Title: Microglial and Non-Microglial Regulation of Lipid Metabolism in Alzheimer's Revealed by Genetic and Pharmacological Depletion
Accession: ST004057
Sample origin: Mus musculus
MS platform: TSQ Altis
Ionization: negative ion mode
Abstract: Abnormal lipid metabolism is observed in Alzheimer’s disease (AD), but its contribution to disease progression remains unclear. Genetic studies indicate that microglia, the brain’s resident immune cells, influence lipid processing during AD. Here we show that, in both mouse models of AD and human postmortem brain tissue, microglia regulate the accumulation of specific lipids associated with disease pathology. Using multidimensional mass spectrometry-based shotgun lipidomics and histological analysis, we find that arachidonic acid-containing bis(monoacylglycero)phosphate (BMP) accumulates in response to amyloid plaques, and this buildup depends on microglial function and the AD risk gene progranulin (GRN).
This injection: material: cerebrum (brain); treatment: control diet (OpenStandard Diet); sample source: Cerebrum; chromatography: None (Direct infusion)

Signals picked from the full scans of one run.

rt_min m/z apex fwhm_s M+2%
0.20 908.7 9.7e4 6 -
0.20 558.3 8.4e4 6 -
0.20 853.7 8.2e4 7 -
0.20 632.9 7.8e4 4 -
0.20 937.4 6.8e4 5 -
0.21 740.0 1.6e5 5 -
0.21 637.8 1.2e5 8 -
0.21 696.0 1.1e5 2 -
0.21 759.4 9.9e4 6 -
0.21 869.7 9.8e4 8 -
0.21 538.4 9.7e4 8 -
0.21 677.4 9.2e4 10 -
0.21 974.2 9.1e4 7 -
0.21 543.6 8.3e4 7 -
0.21 995.9 8.2e4 3 -
0.21 965.5 7.9e4 15 -
0.21 893.1 7.3e4 4 -
0.21 960.9 7.3e4 8 -
0.21 913.4 7.2e4 10 -
0.21 903.9 6.7e4 10 -
0.22 878.7 1.7e5 14 -
0.22 592.6 1.4e5 25 -
0.22 707.6 1.2e5 4 -
0.22 602.0 1.1e5 5 -
0.22 668.4 1.1e5 6 -
0.22 595.7 1.0e5 8 -
0.22 589.7 1.0e5 10 -
0.22 997.4 1.0e5 12 -
0.22 930.2 9.4e4 5 -
0.22 549.8 9.3e4 11 -
0.22 984.4 9.0e4 7 -
0.22 683.2 8.9e4 7 -
0.22 553.1 8.7e4 3 -
0.22 991.4 8.5e4 7 -
0.22 611.8 8.4e4 9 -
0.22 973.5 7.8e4 6 -
0.22 933.6 6.9e4 4 -
0.22 972.7 6.9e4 8 -
0.22 994.4 6.8e4 13 -
0.22 502.1 6.0e4 2 -
